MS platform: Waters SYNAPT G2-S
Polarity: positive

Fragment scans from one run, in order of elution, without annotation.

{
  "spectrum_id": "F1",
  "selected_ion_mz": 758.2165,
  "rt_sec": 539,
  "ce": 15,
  "mass_to_charge": [147.0651, 149.0442, 207.0319, 221.0842, 222.0843, 225.0418, 265.0206, 266.9973, 267.9989, 281.0496, 282.0504, 283.0463, 299.0623, 324.9832, 326.9641, 327.9629, 341.0168, 342.0180, 343.0122, 355.0689, 356.0710, 415.0335, 416.0346, 417.0319, 429.0844, 503.1037, 504.1045, 758.2169],
  "y": [22, 6, 16, 24, 5, 5, 4, 12, 4, 100, 22, 12, 4, 6, 16, 5, 45, 14, 5, 13, 5, 17, 7, 5, 16, 19, 6, 16]
}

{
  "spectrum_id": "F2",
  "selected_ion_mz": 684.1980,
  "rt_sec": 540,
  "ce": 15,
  "mass_to_charge": [147.0650, 207.0322, 208.0308, 208.0377, 209.0333, 221.0829, 222.0837, 266.9999, 268.9956, 281.0513, 282.0508, 324.9867, 325.9844, 341.0173, 342.0182, 343.0152, 355.0678, 356.0686, 357.0630, 357.0692, 400.9800, 400.9865, 401.9837, 429.0865, 430.0873, 431.0858, 432.0807, 684.1979],
  "y": [18, 29, 5, 4, 5, 31, 4, 34, 4, 14, 9, 10, 6, 100, 33, 20, 26, 14, 4, 10, 7, 5, 4, 57, 14, 11, 4, 11]
}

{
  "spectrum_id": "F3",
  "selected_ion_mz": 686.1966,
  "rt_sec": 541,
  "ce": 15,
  "mass_to_charge": [147.0662, 207.0334, 209.0286, 221.0819, 221.0879, 222.0850, 266.9994, 267.9973, 268.9989, 281.0448, 281.0545, 282.0476, 341.0157, 342.0169, 343.0150, 345.0131, 355.0655, 356.0688, 357.0669, 358.0634, 402.9814, 403.9804, 429.0884, 430.0857, 431.0834, 432.0829, 550.0782, 686.1996],
  "y": [53, 35, 17, 47, 31, 15, 37, 17, 19, 18, 35, 12, 89, 57, 100, 11, 38, 61, 62, 12, 13, 14, 36, 38, 54, 13, 15, 29]
}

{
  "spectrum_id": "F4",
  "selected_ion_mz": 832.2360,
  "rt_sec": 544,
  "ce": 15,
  "mass_to_charge": [147.0661, 149.0448, 207.0325, 208.0323, 221.0833, 222.0840, 266.9991, 267.9982, 281.0508, 282.0505, 283.0435, 283.0512, 299.0584, 326.9637, 341.0172, 342.0176, 343.0142, 355.0684, 356.0693, 357.0667, 358.0715, 400.9812, 415.0345, 429.0884, 430.0868, 503.1052, 832.2338, 832.2478],
  "y": [15, 5, 20, 4, 41, 8, 27, 5, 73, 18, 5, 7, 6, 11, 22, 10, 5, 100, 34, 15, 5, 9, 14, 12, 5, 8, 14, 6]
}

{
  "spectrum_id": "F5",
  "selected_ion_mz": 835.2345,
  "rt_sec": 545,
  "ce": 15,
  "mass_to_charge": [147.0661, 148.0636, 149.0624, 207.0346, 221.0795, 221.0864, 222.0885, 266.9959, 268.0025, 268.9962, 281.0509, 282.0518, 283.0492, 341.0153, 342.0160, 343.0174, 355.0678, 356.0690, 357.0654, 357.0731, 358.0685, 401.9853, 402.9818, 417.0363, 430.0928, 504.1030, 505.0983, 835.2363],
  "y": [26, 10, 9, 12, 14, 30, 11, 28, 16, 24, 92, 39, 48, 23, 20, 20, 100, 69, 59, 20, 38, 9, 10, 13, 13, 12, 13, 32]
}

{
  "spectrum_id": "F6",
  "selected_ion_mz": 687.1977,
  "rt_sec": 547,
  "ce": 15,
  "mass_to_charge": [147.0662, 149.0629, 207.0317, 208.0287, 209.0291, 221.0835, 222.0826, 223.0813, 266.9965, 267.9977, 283.0529, 325.9857, 326.9821, 341.0184, 342.0169, 343.0129, 344.0137, 355.0647, 355.0732, 356.0712, 357.0629, 387.9404, 429.0873, 430.0919, 430.1019, 431.0864, 432.0836, 687.1940],
  "y": [15, 12, 33, 15, 18, 12, 21, 26, 32, 11, 28, 12, 12, 74, 39, 65, 29, 22, 15, 17, 15, 12, 20, 54, 16, 100, 22, 14]
}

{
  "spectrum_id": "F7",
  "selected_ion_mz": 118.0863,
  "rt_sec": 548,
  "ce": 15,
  "mass_to_charge": [102.0384, 103.9270, 107.0471, 112.0208, 118.0871],
  "y": [26, 29, 30, 21, 100]
}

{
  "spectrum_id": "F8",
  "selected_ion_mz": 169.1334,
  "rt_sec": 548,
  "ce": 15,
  "mass_to_charge": [106.0649, 107.9055, 108.0844, 110.0970, 113.0693, 141.0712, 145.0671, 151.0893, 152.1090, 156.0601, 169.1334],
  "y": [49, 100, 43, 30, 70, 46, 33, 41, 54, 46, 100]
}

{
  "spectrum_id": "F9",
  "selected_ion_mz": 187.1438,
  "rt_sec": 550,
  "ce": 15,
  "mass_to_charge": [117.0502, 121.0262, 122.9554, 122.9601, 123.9558, 124.1116, 139.0684, 145.0632, 146.0942, 147.0553, 150.0335, 152.1065, 163.0552, 171.0576, 171.1363, 171.9762, 172.0836, 177.1171],
  "y": [70, 26, 75, 13, 27, 30, 30, 45, 26, 29, 36, 23, 53, 100, 41, 35, 42, 61]
}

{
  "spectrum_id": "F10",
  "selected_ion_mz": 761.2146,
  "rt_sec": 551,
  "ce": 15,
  "mass_to_charge": [147.0649, 149.0426, 149.0633, 207.0309, 207.0361, 209.0293, 221.0850, 222.0831, 223.0809, 265.2991, 281.0492, 282.0508, 283.0472, 283.0596, 284.0501, 326.9663, 328.9659, 341.0180, 342.0184, 343.0142, 343.0236, 355.0675, 357.0693, 415.0301, 416.0302, 417.0337, 418.0350, 430.0866],
  "y": [22, 16, 13, 19, 15, 12, 30, 27, 19, 15, 100, 62, 62, 17, 26, 13, 19, 23, 31, 19, 11, 17, 17, 16, 15, 26, 18, 17]
}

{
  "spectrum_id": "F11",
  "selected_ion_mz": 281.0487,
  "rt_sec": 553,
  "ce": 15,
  "mass_to_charge": [101.0423, 106.0725, 115.0211, 121.0663, 121.0904, 138.1018, 146.0603, 152.1312, 166.0499, 166.1239, 170.0948, 174.0557, 186.0889, 193.0704, 197.9915, 198.9196, 202.0844, 205.0146, 208.1833, 209.0768, 210.0892, 220.0576, 220.1692, 228.1271, 248.9869, 250.9635, 250.9704, 268.9820],
  "y": [9, 22, 23, 10, 10, 16, 10, 9, 12, 10, 13, 12, 9, 17, 9, 100, 11, 11, 10, 10, 10, 10, 22, 13, 25, 15, 21, 12]
}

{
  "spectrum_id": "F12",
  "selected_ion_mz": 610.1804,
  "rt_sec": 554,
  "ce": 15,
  "mass_to_charge": [147.0651, 184.0715, 207.0333, 221.0840, 222.0858, 223.0828, 227.1778, 250.9644, 250.9808, 265.0236, 266.9979, 267.9962, 268.9940, 281.0515, 282.0510, 283.1547, 299.0629, 326.3102, 327.9635, 355.0670, 356.0680, 357.0696, 358.0634, 358.9161, 400.9826, 401.9751, 403.8740, 464.2580],
  "y": [29, 15, 15, 41, 11, 13, 9, 12, 10, 11, 79, 14, 10, 42, 17, 7, 12, 7, 7, 100, 32, 35, 8, 10, 21, 11, 8, 15]
}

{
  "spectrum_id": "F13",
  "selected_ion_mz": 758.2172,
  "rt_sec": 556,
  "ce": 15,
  "mass_to_charge": [147.0657, 149.0450, 207.0322, 208.0314, 221.0842, 222.0805, 266.9988, 281.0502, 282.0505, 283.0473, 299.0599, 326.9648, 327.9621, 341.0167, 342.0173, 343.0139, 355.0682, 356.0716, 415.0348, 416.0373, 417.0348, 429.0847, 430.0854, 431.0847, 503.1040, 504.1097, 505.1023, 758.2125],
  "y": [24, 7, 18, 4, 25, 4, 12, 100, 25, 15, 5, 16, 6, 49, 17, 7, 12, 5, 15, 9, 6, 16, 7, 4, 13, 5, 7, 15]
}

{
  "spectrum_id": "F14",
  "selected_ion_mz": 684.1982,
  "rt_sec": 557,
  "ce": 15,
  "mass_to_charge": [147.0656, 149.0450, 207.0318, 208.0320, 221.0841, 222.0806, 225.0439, 266.9978, 267.9998, 281.0500, 285.0103, 324.9832, 326.9626, 341.0157, 342.0110, 342.0183, 343.0136, 344.0199, 355.0672, 356.0720, 357.0599, 359.0250, 400.9813, 401.9807, 429.0869, 430.0857, 431.0869, 684.2009],
  "y": [22, 9, 34, 6, 46, 8, 8, 29, 5, 21, 5, 7, 7, 100, 8, 28, 20, 6, 40, 11, 7, 9, 18, 5, 59, 21, 11, 8]
}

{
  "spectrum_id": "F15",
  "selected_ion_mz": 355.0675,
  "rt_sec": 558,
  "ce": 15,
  "mass_to_charge": [101.0170, 110.0994, 149.8409, 158.0952, 163.1278, 165.1414, 171.1372, 188.0409, 192.0840, 213.1420, 222.9397, 227.1546, 229.2367, 239.0926, 240.9521, 244.0800, 252.9657, 266.9988, 268.9885, 283.1703, 292.1420, 310.2717, 310.2937, 320.1905, 324.9848, 339.1864, 340.3329, 350.1659],
  "y": [37, 28, 24, 24, 19, 19, 21, 21, 37, 34, 26, 21, 28, 34, 24, 27, 22, 100, 24, 24, 30, 30, 19, 41, 83, 61, 31, 21]
}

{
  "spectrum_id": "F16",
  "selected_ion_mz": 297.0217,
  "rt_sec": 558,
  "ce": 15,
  "mass_to_charge": [110.1000, 123.0547, 123.0935, 124.1129, 133.9306, 135.1191, 137.0058, 186.0770, 190.9984, 195.8127, 196.0881, 198.9160, 199.9219, 205.0184, 206.1749, 209.0285, 213.9368, 241.2345, 248.9866, 250.9643, 252.1936, 261.1600, 267.0058, 268.0031, 268.0332, 278.1542, 281.0510, 282.0497],
  "y": [24, 25, 33, 21, 23, 22, 20, 18, 20, 19, 19, 35, 25, 47, 27, 27, 22, 19, 91, 35, 59, 63, 23, 59, 37, 37, 100, 55]
}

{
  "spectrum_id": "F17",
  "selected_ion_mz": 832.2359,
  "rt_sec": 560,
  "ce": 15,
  "mass_to_charge": [147.0656, 149.0439, 207.0315, 221.0835, 222.0818, 222.0871, 223.0817, 265.0171, 266.9981, 267.9980, 268.9965, 281.0503, 282.0491, 283.0463, 326.9627, 341.0165, 342.0175, 343.0138, 355.0679, 356.0681, 357.0644, 400.9826, 401.9878, 415.0339, 429.0860, 430.0908, 503.1003, 832.2332],
  "y": [23, 12, 19, 51, 5, 7, 10, 5, 31, 11, 6, 90, 24, 10, 15, 51, 10, 5, 100, 35, 12, 17, 5, 9, 10, 4, 6, 18]
}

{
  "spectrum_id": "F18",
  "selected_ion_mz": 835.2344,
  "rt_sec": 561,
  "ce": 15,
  "mass_to_charge": [207.0324, 208.0301, 221.0829, 221.0879, 222.0819, 223.0811, 267.0016, 267.9966, 268.9944, 281.0477, 281.0540, 282.0479, 282.0556, 283.0475, 283.0538, 326.9632, 328.9626, 341.0166, 343.0124, 344.0155, 355.0690, 356.0678, 357.0660, 358.0603, 358.0752, 417.0347, 431.0817, 505.1074],
  "y": [34, 16, 27, 23, 31, 15, 18, 21, 24, 32, 42, 38, 18, 34, 20, 13, 15, 24, 20, 15, 100, 40, 71, 20, 13, 13, 14, 13]
}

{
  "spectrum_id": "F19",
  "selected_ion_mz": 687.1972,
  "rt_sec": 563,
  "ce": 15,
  "mass_to_charge": [147.0669, 149.0470, 150.0435, 207.0322, 208.0361, 221.0825, 266.9963, 268.9933, 269.9940, 281.0508, 283.0487, 325.9929, 341.0193, 342.0124, 342.0208, 343.0124, 344.0140, 356.0708, 357.0634, 357.0734, 429.0809, 431.0865, 431.0949, 432.0751, 432.0849, 464.9824, 655.5144, 687.1887],
  "y": [19, 11, 19, 35, 9, 18, 9, 18, 12, 36, 17, 13, 60, 20, 34, 100, 19, 18, 22, 13, 10, 22, 14, 10, 28, 9, 9, 14]
}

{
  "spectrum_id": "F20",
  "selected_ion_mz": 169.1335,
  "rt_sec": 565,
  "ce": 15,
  "mass_to_charge": [101.0039, 105.0678, 106.0671, 110.0955, 148.0484, 151.0880, 153.0996, 169.1322],
  "y": [28, 30, 38, 30, 38, 23, 22, 100]
}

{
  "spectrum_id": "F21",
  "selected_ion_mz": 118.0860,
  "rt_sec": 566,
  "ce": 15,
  "mass_to_charge": [107.4559, 112.4461, 118.0832],
  "y": [57, 35, 100]
}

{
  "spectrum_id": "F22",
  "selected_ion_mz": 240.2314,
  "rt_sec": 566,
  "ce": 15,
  "mass_to_charge": [111.0936, 112.0717, 122.0585, 134.9315, 138.0516, 138.9827, 147.0901, 151.0655, 165.0712, 168.9974, 171.0544, 177.0371, 177.1035, 178.1088, 179.1399, 179.1530, 181.0581, 186.0928, 190.9958, 192.9816, 193.1774, 196.0973, 196.9613, 211.0945, 211.2058, 223.1209, 224.1049, 240.2352],
  "y": [90, 31, 49, 39, 26, 38, 44, 33, 53, 47, 30, 40, 100, 58, 41, 79, 51, 96, 84, 74, 45, 56, 89, 37, 38, 56, 34, 25]
}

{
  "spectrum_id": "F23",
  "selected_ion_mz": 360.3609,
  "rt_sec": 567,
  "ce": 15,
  "mass_to_charge": [100.9358, 149.0255, 151.1303, 154.0880, 159.0841, 174.1820, 200.1044, 220.0831, 227.0554, 249.1114, 259.1694, 259.8956, 264.1149, 268.2946, 268.3044, 269.3061, 298.1344, 298.1945, 315.6992, 316.2178, 324.3645, 327.9660, 329.8850, 343.0114, 343.2367, 344.0163, 345.0141, 360.3569],
  "y": [13, 17, 13, 21, 16, 26, 20, 13, 34, 26, 24, 16, 17, 21, 35, 33, 13, 16, 44, 16, 15, 47, 19, 17, 14, 18, 12, 100]
}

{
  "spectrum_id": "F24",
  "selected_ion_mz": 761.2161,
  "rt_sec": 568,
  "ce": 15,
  "mass_to_charge": [147.0611, 147.0666, 149.0658, 207.0335, 221.0837, 222.0840, 223.0807, 266.9969, 267.0029, 267.9981, 281.0503, 282.0500, 283.0448, 283.0525, 284.0461, 326.9686, 327.9686, 328.9657, 341.0163, 342.0179, 343.0168, 415.0392, 416.0351, 429.0832, 431.0915, 505.1085, 506.0972, 761.2160],
  "y": [9, 10, 11, 8, 43, 20, 17, 19, 10, 14, 100, 48, 38, 33, 11, 8, 10, 9, 35, 18, 34, 8, 11, 9, 8, 9, 14, 32]
}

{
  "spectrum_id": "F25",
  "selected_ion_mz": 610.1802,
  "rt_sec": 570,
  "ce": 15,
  "mass_to_charge": [144.1010, 147.0668, 174.0891, 221.0843, 222.0842, 223.0862, 224.0831, 265.0215, 266.9962, 267.0221, 267.9992, 268.9928, 281.0487, 282.0460, 283.2677, 328.9563, 355.0682, 355.1470, 356.0663, 357.0711, 379.1346, 400.9818, 400.9918, 415.0274, 447.7429, 488.3994, 499.2438, 610.1868],
  "y": [7, 18, 8, 56, 13, 9, 10, 7, 82, 7, 36, 17, 35, 20, 8, 10, 100, 8, 28, 13, 7, 24, 7, 9, 7, 12, 7, 7]
}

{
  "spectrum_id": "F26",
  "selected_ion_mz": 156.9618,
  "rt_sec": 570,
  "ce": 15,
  "mass_to_charge": [123.0514, 128.0614, 140.0292],
  "y": [43, 66, 100]
}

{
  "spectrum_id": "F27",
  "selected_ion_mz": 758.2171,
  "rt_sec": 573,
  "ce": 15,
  "mass_to_charge": [147.0656, 149.0453, 207.0325, 221.0842, 222.0873, 223.0836, 265.0190, 266.9973, 281.0503, 282.0501, 283.0488, 299.0595, 324.9872, 326.9654, 327.9688, 341.0174, 342.0174, 343.0110, 355.0701, 356.0678, 415.0349, 416.0379, 417.0320, 429.0859, 431.0810, 503.1012, 504.1022, 758.2120],
  "y": [19, 7, 20, 28, 4, 4, 4, 9, 100, 24, 16, 4, 7, 23, 7, 44, 18, 5, 18, 5, 16, 5, 4, 13, 6, 12, 7, 10]
}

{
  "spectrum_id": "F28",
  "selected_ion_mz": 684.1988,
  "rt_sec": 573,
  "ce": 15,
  "mass_to_charge": [147.0653, 149.0449, 191.0001, 207.0323, 208.0362, 221.0833, 222.0842, 265.0174, 266.9975, 267.0023, 268.0002, 281.0494, 324.9823, 324.9888, 341.0168, 342.0168, 343.0153, 355.0692, 356.0697, 357.0650, 400.9753, 400.9845, 429.0878, 430.0868, 431.0822, 431.0913, 684.1910, 684.2079],
  "y": [22, 7, 6, 42, 8, 39, 6, 6, 25, 12, 7, 25, 7, 8, 100, 30, 19, 38, 10, 10, 6, 9, 43, 31, 10, 8, 10, 6]
}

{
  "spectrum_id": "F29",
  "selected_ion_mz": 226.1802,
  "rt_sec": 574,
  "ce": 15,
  "mass_to_charge": [110.0587, 120.9769, 121.0383, 132.9208, 140.9653, 143.0465, 149.0057, 152.0722, 154.0653, 156.9764, 164.1315, 166.8949, 168.1684, 170.0942, 174.0574, 181.0916, 183.0457, 184.9950, 188.1029, 191.0046, 193.0488, 196.0912, 197.1118, 198.0903, 199.0664, 207.1497, 208.1393, 209.1527],
  "y": [71, 55, 64, 45, 53, 62, 40, 100, 36, 37, 69, 42, 45, 82, 40, 41, 52, 58, 49, 40, 41, 37, 38, 40, 40, 62, 52, 51]
}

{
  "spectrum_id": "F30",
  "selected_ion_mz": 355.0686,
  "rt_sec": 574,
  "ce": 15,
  "mass_to_charge": [108.0443, 110.0606, 112.8951, 137.1032, 153.0360, 156.0930, 177.2090, 177.9895, 178.1449, 181.0625, 181.1208, 196.0576, 199.1810, 212.9671, 241.1899, 250.9707, 266.9981, 267.1034, 269.0031, 293.1735, 295.1639, 311.1299, 324.9780, 324.9862, 337.2453, 340.2581, 341.0165, 353.1945],
  "y": [30, 45, 38, 37, 45, 24, 26, 26, 44, 25, 38, 32, 28, 25, 30, 60, 100, 25, 39, 33, 29, 25, 25, 29, 29, 33, 30, 48]
}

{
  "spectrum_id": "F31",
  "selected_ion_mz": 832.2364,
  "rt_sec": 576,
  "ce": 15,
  "mass_to_charge": [147.0662, 149.0435, 207.0331, 221.0847, 222.0861, 223.0815, 266.9990, 267.9976, 268.9990, 281.0500, 282.0510, 283.0510, 285.0089, 326.9617, 327.9625, 341.0154, 342.0159, 355.0686, 356.0691, 357.0587, 357.0664, 400.9810, 415.0341, 416.0381, 429.0870, 503.1038, 503.1123, 832.2363],
  "y": [17, 7, 20, 50, 7, 8, 34, 12, 4, 79, 22, 8, 4, 6, 4, 25, 10, 100, 38, 3, 16, 8, 12, 5, 10, 4, 4, 18]
}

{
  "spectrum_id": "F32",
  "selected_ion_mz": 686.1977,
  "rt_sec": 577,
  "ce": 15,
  "mass_to_charge": [147.0658, 149.0433, 207.0315, 208.0320, 221.0826, 222.0843, 223.0836, 225.0438, 266.9999, 267.9966, 268.9975, 281.0502, 283.0469, 324.9887, 326.9856, 341.0152, 342.0154, 342.0222, 343.0135, 355.0659, 356.0692, 357.0654, 400.9810, 402.9743, 429.0881, 430.0903, 431.0855, 686.1929],
  "y": [72, 24, 76, 14, 62, 41, 23, 12, 49, 28, 21, 34, 24, 19, 18, 100, 47, 68, 95, 46, 49, 77, 14, 13, 60, 66, 54, 14]
}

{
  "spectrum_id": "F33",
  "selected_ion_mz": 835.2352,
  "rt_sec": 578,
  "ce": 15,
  "mass_to_charge": [147.0662, 207.0326, 221.0836, 222.0840, 223.0796, 223.0861, 266.9963, 267.0023, 281.0506, 282.0524, 283.0473, 326.9699, 328.9644, 341.0133, 342.0140, 343.0177, 355.0677, 356.0611, 356.0685, 357.0667, 358.0692, 378.7114, 402.9830, 403.9797, 415.0326, 416.0344, 417.0312, 835.2339],
  "y": [28, 21, 75, 35, 12, 12, 26, 13, 83, 59, 42, 14, 16, 18, 19, 20, 76, 22, 60, 100, 33, 14, 18, 12, 12, 15, 18, 64]
}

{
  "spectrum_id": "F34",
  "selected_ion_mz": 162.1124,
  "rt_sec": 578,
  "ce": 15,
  "mass_to_charge": [103.0414, 105.9536, 117.0658, 118.0874, 121.0898, 135.0885, 136.1069, 138.0951, 146.0807, 162.1105],
  "y": [27, 17, 23, 19, 24, 25, 35, 43, 19, 100]
}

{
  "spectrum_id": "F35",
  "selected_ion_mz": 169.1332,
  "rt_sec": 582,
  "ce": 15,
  "mass_to_charge": [110.0979, 115.0526, 116.0489, 150.0403, 154.0761, 169.1333],
  "y": [100, 83, 96, 38, 44, 85]
}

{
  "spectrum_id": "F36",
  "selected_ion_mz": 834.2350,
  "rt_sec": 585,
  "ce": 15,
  "mass_to_charge": [147.0652, 148.0653, 207.0322, 221.0800, 221.0843, 222.0852, 266.9990, 267.9970, 268.9994, 281.0494, 282.0511, 283.0483, 326.9650, 328.9618, 341.0177, 342.0150, 342.0238, 343.0123, 355.0681, 356.0678, 357.0665, 358.0673, 415.0330, 417.0268, 429.0843, 505.1041, 834.2247, 834.2395],
  "y": [22, 11, 31, 21, 57, 27, 23, 21, 14, 73, 56, 32, 13, 13, 21, 13, 12, 19, 100, 72, 42, 17, 12, 10, 12, 9, 15, 18]
}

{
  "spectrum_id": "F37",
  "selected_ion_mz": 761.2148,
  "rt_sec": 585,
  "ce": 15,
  "mass_to_charge": [149.0457, 207.0303, 209.0281, 221.0822, 221.0879, 223.0823, 266.9955, 281.0511, 282.0504, 283.0452, 283.0543, 284.0496, 326.9677, 326.9773, 341.0168, 342.0174, 343.0148, 344.0143, 355.0695, 356.0630, 416.0308, 417.0355, 431.0835, 504.1018, 505.0958, 506.1070, 506.7648, 761.2231],
  "y": [14, 31, 13, 13, 17, 25, 22, 97, 100, 56, 20, 27, 18, 16, 38, 25, 35, 22, 19, 15, 13, 19, 26, 13, 17, 13, 16, 18]
}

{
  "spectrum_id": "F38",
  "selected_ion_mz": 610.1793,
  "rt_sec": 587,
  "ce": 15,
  "mass_to_charge": [147.0663, 149.0987, 207.0343, 221.0832, 223.0791, 223.0858, 251.9686, 265.0152, 265.0209, 266.9958, 267.0029, 267.9974, 268.9948, 281.0482, 282.0485, 282.0553, 287.0052, 301.2189, 355.0614, 355.0699, 356.0678, 357.0695, 400.9795, 400.9869, 401.9846, 415.0328, 431.7468, 585.3675],
  "y": [32, 7, 8, 34, 7, 16, 10, 8, 8, 34, 8, 18, 9, 33, 10, 11, 7, 9, 29, 100, 29, 41, 14, 14, 12, 8, 7, 6]
}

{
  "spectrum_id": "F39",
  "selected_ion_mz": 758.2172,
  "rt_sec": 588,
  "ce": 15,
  "mass_to_charge": [147.0664, 148.0654, 149.0456, 207.0321, 221.0831, 222.0861, 266.9983, 281.0506, 282.0505, 283.0485, 299.0613, 324.9854, 326.9661, 341.0171, 342.0192, 343.0131, 355.0681, 356.0682, 400.9814, 415.0292, 415.0400, 416.0369, 417.0353, 429.0867, 430.0873, 503.1035, 504.1026, 758.2178],
  "y": [26, 5, 13, 19, 32, 5, 12, 100, 32, 16, 7, 5, 20, 56, 14, 7, 19, 5, 4, 6, 7, 4, 6, 15, 10, 17, 8, 18]
}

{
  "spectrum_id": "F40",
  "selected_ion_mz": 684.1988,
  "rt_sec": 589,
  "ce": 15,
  "mass_to_charge": [147.0655, 149.0437, 207.0327, 208.0360, 209.0287, 221.0847, 222.0836, 223.0815, 225.0415, 250.9658, 266.9977, 281.0507, 282.0521, 283.0492, 324.9872, 326.9660, 341.0166, 342.0189, 343.0161, 355.0679, 356.0677, 357.0636, 400.9825, 429.0859, 430.0757, 430.0906, 431.0829, 684.1945],
  "y": [20, 13, 38, 9, 9, 48, 7, 5, 6, 6, 44, 28, 7, 5, 15, 6, 100, 43, 23, 56, 6, 5, 16, 66, 5, 17, 18, 10]
}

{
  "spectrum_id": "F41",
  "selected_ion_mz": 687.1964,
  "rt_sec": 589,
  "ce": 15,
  "mass_to_charge": [147.0647, 148.0668, 149.0634, 207.0296, 208.0365, 209.0286, 221.0817, 221.0885, 223.0836, 266.9989, 281.0481, 282.0505, 283.0486, 325.9901, 327.9872, 341.0190, 342.0059, 342.0184, 343.0124, 344.0151, 344.0205, 355.0687, 356.0747, 357.0703, 429.0861, 430.0891, 431.0830, 432.0815],
  "y": [37, 22, 23, 23, 20, 30, 38, 15, 20, 33, 26, 22, 19, 27, 19, 43, 18, 18, 100, 23, 15, 16, 15, 28, 32, 33, 69, 24]
}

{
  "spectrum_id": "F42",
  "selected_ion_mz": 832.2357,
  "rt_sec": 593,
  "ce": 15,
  "mass_to_charge": [147.0657, 149.0462, 207.0329, 221.0844, 222.0826, 223.0802, 225.0421, 266.9975, 281.0499, 282.0511, 283.0486, 285.0078, 326.9639, 341.0169, 342.0160, 343.0114, 355.0689, 356.0689, 357.0652, 400.9841, 415.0259, 415.0340, 416.0342, 429.0880, 430.0913, 503.0983, 505.1081, 832.2376],
  "y": [16, 7, 21, 44, 9, 4, 5, 32, 74, 13, 9, 5, 14, 34, 10, 6, 100, 38, 19, 8, 5, 6, 8, 7, 3, 4, 4, 20]
}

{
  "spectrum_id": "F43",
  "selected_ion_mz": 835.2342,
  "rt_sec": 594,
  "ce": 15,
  "mass_to_charge": [147.0664, 148.0647, 149.0463, 207.0316, 221.0833, 222.0831, 223.0836, 266.9984, 267.9953, 268.9948, 281.0509, 282.0505, 283.0476, 300.0625, 327.9666, 341.0152, 342.0154, 342.0238, 343.0149, 344.0218, 355.0694, 356.0697, 357.0688, 358.0696, 401.9855, 402.9792, 417.0328, 835.2296],
  "y": [24, 12, 9, 17, 46, 14, 28, 20, 11, 30, 81, 38, 38, 10, 13, 40, 22, 11, 20, 9, 100, 54, 86, 24, 16, 16, 12, 32]
}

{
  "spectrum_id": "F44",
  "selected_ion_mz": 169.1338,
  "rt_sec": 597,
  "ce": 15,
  "mass_to_charge": [117.0044, 122.0601, 134.8553, 138.0593, 141.1375, 152.0893, 154.0777, 156.9678, 169.1328],
  "y": [61, 100, 45, 48, 43, 98, 39, 57, 48]
}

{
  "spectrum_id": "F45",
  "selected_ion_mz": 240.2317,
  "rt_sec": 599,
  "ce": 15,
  "mass_to_charge": [120.0811, 120.9711, 128.0503, 136.1093, 137.0520, 140.9660, 143.0365, 144.0786, 152.1466, 156.9621, 157.0856, 157.9589, 166.0522, 166.0613, 174.0776, 177.1022, 178.0815, 178.9995, 179.0862, 180.9405, 180.9944, 182.1538, 183.1935, 200.1949, 209.0420, 213.9813, 216.1738, 224.0919],
  "y": [61, 85, 100, 54, 61, 54, 48, 61, 70, 37, 35, 28, 33, 30, 31, 72, 28, 44, 31, 42, 48, 50, 43, 57, 39, 72, 30, 52]
}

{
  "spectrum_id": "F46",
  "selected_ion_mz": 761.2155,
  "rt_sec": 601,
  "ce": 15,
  "mass_to_charge": [147.0651, 150.0494, 207.0322, 208.0314, 209.0126, 221.0843, 222.0839, 223.0805, 266.9948, 267.9954, 281.0494, 282.0500, 283.0478, 284.0487, 326.9609, 326.9833, 327.9647, 341.0179, 342.0176, 343.0151, 344.0173, 357.0687, 416.0319, 417.0304, 429.0904, 431.0861, 505.1078, 761.2133],
  "y": [21, 9, 21, 21, 8, 29, 17, 14, 9, 10, 100, 61, 49, 9, 12, 11, 10, 24, 36, 44, 10, 22, 12, 14, 9, 20, 22, 27]
}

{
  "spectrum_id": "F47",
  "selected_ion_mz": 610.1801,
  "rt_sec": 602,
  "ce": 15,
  "mass_to_charge": [147.0666, 149.0452, 176.8742, 207.0309, 221.0840, 222.0825, 223.0772, 248.9936, 265.0222, 266.9969, 268.0021, 268.9961, 281.0306, 281.0500, 282.0524, 285.0107, 326.9585, 326.9686, 327.9598, 355.0634, 355.0713, 356.0714, 400.9846, 415.0384, 433.3695, 489.0563, 564.8474, 585.3799],
  "y": [47, 32, 13, 22, 68, 26, 15, 14, 14, 83, 20, 21, 14, 85, 21, 24, 15, 29, 15, 56, 100, 67, 40, 19, 14, 14, 16, 19]
}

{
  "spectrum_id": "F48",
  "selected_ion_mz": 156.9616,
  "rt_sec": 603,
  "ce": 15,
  "mass_to_charge": [102.5804, 142.0618],
  "y": [52, 100]
}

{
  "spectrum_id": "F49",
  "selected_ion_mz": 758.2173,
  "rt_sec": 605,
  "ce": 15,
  "mass_to_charge": [147.0656, 149.0450, 207.0319, 208.0364, 221.0838, 265.0170, 266.9983, 281.0508, 282.0498, 283.0482, 324.9864, 326.9648, 327.9617, 328.9588, 341.0169, 342.0189, 343.0142, 355.0696, 356.0673, 415.0346, 416.0347, 417.0327, 429.0839, 429.0917, 430.0869, 503.1042, 504.1039, 758.2134],
  "y": [15, 5, 20, 3, 24, 4, 11, 100, 23, 13, 7, 17, 4, 3, 43, 14, 10, 17, 9, 14, 9, 5, 11, 4, 5, 13, 8, 17]
}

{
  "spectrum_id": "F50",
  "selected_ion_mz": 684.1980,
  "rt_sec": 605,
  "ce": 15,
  "mass_to_charge": [147.0664, 149.0447, 207.0331, 221.0847, 222.0860, 223.0806, 266.9976, 267.9973, 268.9962, 281.0500, 282.0512, 283.0474, 324.9821, 341.0163, 342.0144, 342.0222, 343.0128, 343.0209, 355.0677, 356.0689, 400.9779, 400.9892, 401.9826, 429.0880, 430.0809, 431.0750, 431.0856, 684.2011],
  "y": [16, 11, 33, 64, 14, 5, 28, 9, 8, 19, 8, 7, 6, 100, 17, 16, 8, 6, 43, 19, 9, 9, 11, 48, 20, 5, 14, 18]
}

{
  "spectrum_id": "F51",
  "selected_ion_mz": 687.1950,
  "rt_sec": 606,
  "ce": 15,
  "mass_to_charge": [148.0669, 150.0658, 207.0302, 208.0336, 221.0826, 221.0884, 223.0809, 266.9964, 268.9926, 268.9984, 281.0479, 324.9863, 341.0148, 342.0177, 343.0137, 343.0240, 344.0111, 355.0698, 356.0676, 357.0653, 400.9872, 404.8677, 429.0863, 430.0847, 431.0840, 551.3296, 604.9044, 687.1904],
  "y": [17, 14, 15, 19, 22, 15, 17, 36, 16, 14, 20, 24, 34, 60, 100, 28, 22, 32, 41, 22, 16, 16, 16, 40, 43, 16, 13, 20]
}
